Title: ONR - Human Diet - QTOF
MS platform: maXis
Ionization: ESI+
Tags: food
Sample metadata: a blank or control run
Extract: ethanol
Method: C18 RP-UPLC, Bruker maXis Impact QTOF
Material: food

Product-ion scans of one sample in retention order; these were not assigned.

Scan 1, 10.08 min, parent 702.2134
223.063 Th, 379 / 224.065 Th, 108 / 225.044 Th, 140 / 266.999 Th, 128 / 281.053 Th, 208 / 285.011 Th, 273 / 297.082 Th, 133 / 299.062 Th, 402 / 300.064 Th, 98 / 341.019 Th, 241 / 355.070 Th, 999 / 356.071 Th, 262 / 357.069 Th, 173 / 359.030 Th, 384 / 360.028 Th, 114 / 371.102 Th, 186 / 429.090 Th, 244 / 430.090 Th, 108

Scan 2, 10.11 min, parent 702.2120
149.046 Th, 138 / 184.073 Th, 159 / 223.062 Th, 510 / 267.001 Th, 197 / 281.051 Th, 218 / 285.012 Th, 231 / 299.060 Th, 460 / 341.019 Th, 301 / 355.071 Th, 999 / 356.072 Th, 389 / 357.063 Th, 141 / 359.028 Th, 245 / 360.029 Th, 145 / 361.029 Th, 158 / 371.098 Th, 231 / 429.090 Th, 175 / 601.518 Th, 156 / 603.532 Th, 285

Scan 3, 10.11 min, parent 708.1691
184.075 Th, 118 / 223.066 Th, 80 / 224.066 Th, 79 / 239.095 Th, 105 / 355.071 Th, 96 / 356.071 Th, 171 / 357.073 Th, 119 / 358.070 Th, 156 / 706.499 Th, 86 / 708.165 Th, 999

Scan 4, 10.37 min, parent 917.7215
317.207 Th, 95 / 601.513 Th, 63 / 635.468 Th, 77 / 689.568 Th, 236 / 690.572 Th, 105 / 691.571 Th, 46 / 782.573 Th, 98 / 915.706 Th, 187 / 917.724 Th, 999

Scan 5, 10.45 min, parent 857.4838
283.020 Th, 285 / 461.360 Th, 47 / 467.410 Th, 45 / 489.391 Th, 90 / 577.520 Th, 85 / 689.568 Th, 999 / 690.572 Th, 379 / 691.583 Th, 82 / 799.678 Th, 47

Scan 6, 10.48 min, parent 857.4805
283.018 Th, 280 / 489.393 Th, 85 / 577.524 Th, 70 / 689.568 Th, 999 / 690.573 Th, 393 / 691.579 Th, 102 / 799.683 Th, 55

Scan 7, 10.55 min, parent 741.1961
147.065 Th, 286 / 149.045 Th, 426 / 167.055 Th, 244 / 221.084 Th, 247 / 225.043 Th, 239 / 239.095 Th, 303 / 281.051 Th, 657 / 282.053 Th, 162 / 299.062 Th, 999 / 300.062 Th, 293 / 341.018 Th, 358 / 344.976 Th, 186 / 355.069 Th, 278 / 359.029 Th, 463 / 360.029 Th, 172 / 415.037 Th, 396 / 416.039 Th, 155 / 429.089 Th, 158

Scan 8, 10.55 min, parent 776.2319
223.063 Th, 317 / 225.044 Th, 123 / 266.998 Th, 88 / 281.051 Th, 205 / 285.011 Th, 177 / 297.084 Th, 87 / 299.062 Th, 368 / 300.061 Th, 108 / 341.018 Th, 195 / 355.070 Th, 999 / 356.070 Th, 339 / 357.068 Th, 243 / 359.028 Th, 292 / 360.028 Th, 135 / 371.101 Th, 400 / 372.102 Th, 104 / 429.089 Th, 262 / 430.088 Th, 109

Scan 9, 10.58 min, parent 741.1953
147.065 Th, 279 / 149.044 Th, 556 / 167.055 Th, 199 / 221.085 Th, 186 / 225.042 Th, 159 / 239.096 Th, 278 / 281.050 Th, 534 / 299.063 Th, 999 / 300.065 Th, 174 / 301.058 Th, 142 / 341.018 Th, 214 / 344.974 Th, 130 / 355.070 Th, 259 / 359.029 Th, 547 / 360.030 Th, 131 / 415.033 Th, 275 / 416.034 Th, 131 / 467.410 Th, 210

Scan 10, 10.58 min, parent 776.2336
184.075 Th, 224 / 223.064 Th, 407 / 225.052 Th, 152 / 266.999 Th, 125 / 281.052 Th, 277 / 285.011 Th, 232 / 299.062 Th, 421 / 300.066 Th, 187 / 341.019 Th, 389 / 355.069 Th, 999 / 356.071 Th, 616 / 357.066 Th, 283 / 359.031 Th, 385 / 371.100 Th, 428 / 429.089 Th, 303 / 445.118 Th, 153 / 601.515 Th, 160 / 689.564 Th, 139

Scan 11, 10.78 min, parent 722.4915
120.967 Th, 70 / 183.173 Th, 84 / 439.205 Th, 248 / 439.381 Th, 140 / 467.407 Th, 306 / 495.264 Th, 999 / 496.272 Th, 322 / 551.330 Th, 844 / 552.331 Th, 448 / 553.333 Th, 91 / 607.393 Th, 855 / 608.396 Th, 331 / 609.420 Th, 62 / 663.453 Th, 503 / 664.457 Th, 316 / 665.461 Th, 78 / 685.440 Th, 220 / 686.437 Th, 100

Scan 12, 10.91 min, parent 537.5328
223.064 Th, 65 / 225.044 Th, 74 / 256.263 Th, 206 / 281.298 Th, 254 / 282.280 Th, 999 / 283.280 Th, 289 / 284.297 Th, 96 / 285.007 Th, 54 / 299.307 Th, 204 / 300.311 Th, 71 / 307.110 Th, 98 / 307.148 Th, 58 / 308.110 Th, 58 / 309.105 Th, 46 / 311.292 Th, 130 / 336.802 Th, 78 / 363.173 Th, 149 / 535.322 Th, 89

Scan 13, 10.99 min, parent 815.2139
147.066 Th, 117 / 149.044 Th, 291 / 221.083 Th, 307 / 225.042 Th, 145 / 239.096 Th, 278 / 267.001 Th, 95 / 281.052 Th, 280 / 285.011 Th, 140 / 299.062 Th, 496 / 300.061 Th, 148 / 301.058 Th, 100 / 341.018 Th, 93 / 355.070 Th, 999 / 356.071 Th, 475 / 357.068 Th, 182 / 359.029 Th, 192 / 360.030 Th, 99 / 415.039 Th, 182

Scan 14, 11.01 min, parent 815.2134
147.065 Th, 93 / 149.046 Th, 218 / 167.057 Th, 116 / 221.085 Th, 275 / 225.044 Th, 186 / 239.095 Th, 330 / 267.000 Th, 126 / 281.050 Th, 290 / 285.010 Th, 227 / 299.061 Th, 576 / 300.062 Th, 175 / 341.019 Th, 129 / 344.975 Th, 88 / 355.070 Th, 999 / 356.070 Th, 339 / 357.068 Th, 245 / 359.030 Th, 240 / 415.037 Th, 239

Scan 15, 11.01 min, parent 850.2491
223.063 Th, 216 / 267.000 Th, 60 / 281.052 Th, 118 / 285.010 Th, 117 / 297.082 Th, 72 / 299.062 Th, 284 / 341.018 Th, 134 / 355.070 Th, 999 / 356.070 Th, 340 / 357.069 Th, 211 / 359.029 Th, 228 / 360.029 Th, 88 / 371.100 Th, 380 / 372.102 Th, 123 / 373.097 Th, 66 / 429.090 Th, 278 / 430.089 Th, 121 / 445.118 Th, 93

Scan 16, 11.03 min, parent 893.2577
149.047 Th, 84 / 221.085 Th, 72 / 239.096 Th, 163 / 266.996 Th, 103 / 281.051 Th, 144 / 285.007 Th, 87 / 299.063 Th, 244 / 341.018 Th, 138 / 355.070 Th, 999 / 356.072 Th, 182 / 357.070 Th, 203 / 359.029 Th, 268 / 371.102 Th, 276 / 372.101 Th, 79 / 415.037 Th, 91 / 429.090 Th, 178 / 430.094 Th, 118 / 445.118 Th, 70

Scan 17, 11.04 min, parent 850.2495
223.065 Th, 219 / 267.000 Th, 87 / 281.052 Th, 146 / 285.010 Th, 137 / 297.083 Th, 99 / 299.061 Th, 204 / 341.020 Th, 125 / 342.020 Th, 84 / 355.070 Th, 999 / 356.071 Th, 303 / 357.069 Th, 128 / 359.027 Th, 238 / 371.100 Th, 319 / 372.100 Th, 84 / 373.096 Th, 78 / 429.090 Th, 256 / 430.089 Th, 103 / 445.118 Th, 81

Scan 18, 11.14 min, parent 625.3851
540.006 Th, 115 / 558.016 Th, 41 / 622.029 Th, 999 / 623.031 Th, 263

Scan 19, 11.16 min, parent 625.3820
477.989 Th, 47 / 540.006 Th, 127 / 558.015 Th, 41 / 622.029 Th, 999 / 623.033 Th, 284

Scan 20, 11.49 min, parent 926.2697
223.064 Th, 203 / 281.050 Th, 146 / 285.009 Th, 121 / 297.082 Th, 79 / 299.064 Th, 246 / 341.018 Th, 175 / 355.070 Th, 999 / 356.071 Th, 327 / 357.070 Th, 176 / 359.029 Th, 278 / 360.027 Th, 79 / 371.102 Th, 447 / 372.101 Th, 177 / 373.097 Th, 112 / 429.089 Th, 304 / 430.091 Th, 146 / 445.119 Th, 153 / 446.122 Th, 95

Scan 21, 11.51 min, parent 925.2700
223.063 Th, 147 / 267.000 Th, 92 / 281.052 Th, 153 / 285.010 Th, 135 / 297.083 Th, 120 / 299.061 Th, 213 / 341.018 Th, 135 / 355.070 Th, 999 / 356.070 Th, 273 / 357.066 Th, 199 / 359.029 Th, 361 / 360.032 Th, 76 / 371.101 Th, 440 / 372.101 Th, 104 / 429.089 Th, 335 / 430.087 Th, 143 / 445.118 Th, 114 / 446.120 Th, 83

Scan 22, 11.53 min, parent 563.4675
181.048 Th, 60 / 191.105 Th, 54 / 209.118 Th, 999 / 210.118 Th, 72 / 219.102 Th, 40 / 237.112 Th, 634 / 238.115 Th, 120 / 282.278 Th, 80 / 293.173 Th, 63 / 310.312 Th, 96 / 561.364 Th, 55 / 561.400 Th, 94

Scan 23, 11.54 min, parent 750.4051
709.380 Th, 999 / 710.381 Th, 575 / 711.383 Th, 624 / 712.385 Th, 153

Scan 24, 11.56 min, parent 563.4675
153.055 Th, 132 / 191.113 Th, 52 / 209.117 Th, 999 / 210.120 Th, 131 / 237.112 Th, 579 / 238.116 Th, 92 / 282.279 Th, 105 / 310.309 Th, 79 / 311.312 Th, 49 / 561.357 Th, 53 / 561.400 Th, 101

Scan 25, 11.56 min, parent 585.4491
529.387 Th, 56 / 530.389 Th, 70 / 558.020 Th, 98 / 583.334 Th, 76 / 585.448 Th, 999

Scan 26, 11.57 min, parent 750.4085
575.507 Th, 56 / 709.378 Th, 999 / 710.385 Th, 481 / 711.382 Th, 627 / 712.388 Th, 190 / 713.380 Th, 62

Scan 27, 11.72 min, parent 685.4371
685.294 Th, 71 / 685.339 Th, 75 / 685.437 Th, 999 / 685.568 Th, 60

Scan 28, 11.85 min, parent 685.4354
685.435 Th, 999

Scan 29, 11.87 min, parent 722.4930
495.267 Th, 141 / 551.328 Th, 161 / 552.331 Th, 71 / 607.391 Th, 173 / 608.394 Th, 70 / 663.453 Th, 118 / 664.455 Th, 50 / 685.435 Th, 999 / 686.439 Th, 307

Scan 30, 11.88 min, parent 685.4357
685.435 Th, 999

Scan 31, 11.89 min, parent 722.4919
495.266 Th, 143 / 496.271 Th, 54 / 551.328 Th, 167 / 552.332 Th, 53 / 607.391 Th, 158 / 608.394 Th, 75 / 663.454 Th, 103 / 664.456 Th, 53 / 685.435 Th, 999 / 686.439 Th, 289

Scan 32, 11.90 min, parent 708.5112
439.201 Th, 114 / 440.210 Th, 57 / 495.266 Th, 741 / 496.267 Th, 242 / 497.282 Th, 86 / 551.330 Th, 999 / 552.332 Th, 376 / 553.333 Th, 90 / 607.391 Th, 726 / 608.396 Th, 440 / 609.390 Th, 113 / 663.449 Th, 612 / 664.454 Th, 378 / 665.457 Th, 49

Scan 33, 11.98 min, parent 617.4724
123.045 Th, 61 / 125.991 Th, 87 / 289.945 Th, 99 / 331.956 Th, 120 / 351.958 Th, 165 / 373.969 Th, 95 / 393.968 Th, 108 / 413.976 Th, 115 / 415.971 Th, 141 / 455.987 Th, 156 / 457.980 Th, 95 / 475.995 Th, 169 / 477.987 Th, 212 / 540.009 Th, 999 / 558.017 Th, 295 / 559.518 Th, 798 / 560.521 Th, 209 / 561.518 Th, 71

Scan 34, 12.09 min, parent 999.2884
149.048 Th, 76 / 223.062 Th, 214 / 281.053 Th, 141 / 299.064 Th, 278 / 300.062 Th, 72 / 341.021 Th, 115 / 355.069 Th, 999 / 356.072 Th, 308 / 357.069 Th, 197 / 359.028 Th, 264 / 360.026 Th, 68 / 371.100 Th, 470 / 372.105 Th, 119 / 373.089 Th, 65 / 429.086 Th, 280 / 430.091 Th, 103 / 445.120 Th, 152 / 446.117 Th, 88

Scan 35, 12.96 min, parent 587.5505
587.276 Th, 31 / 587.398 Th, 90 / 587.493 Th, 44 / 587.549 Th, 999

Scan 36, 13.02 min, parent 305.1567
303.140 Th, 126 / 303.307 Th, 37 / 305.157 Th, 999

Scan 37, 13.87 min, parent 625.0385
477.990 Th, 50 / 540.006 Th, 120 / 622.029 Th, 999 / 623.032 Th, 178

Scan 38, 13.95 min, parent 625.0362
477.989 Th, 40 / 540.006 Th, 111 / 622.029 Th, 999 / 623.032 Th, 184

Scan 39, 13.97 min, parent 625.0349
477.989 Th, 44 / 540.006 Th, 109 / 622.029 Th, 999 / 623.032 Th, 168
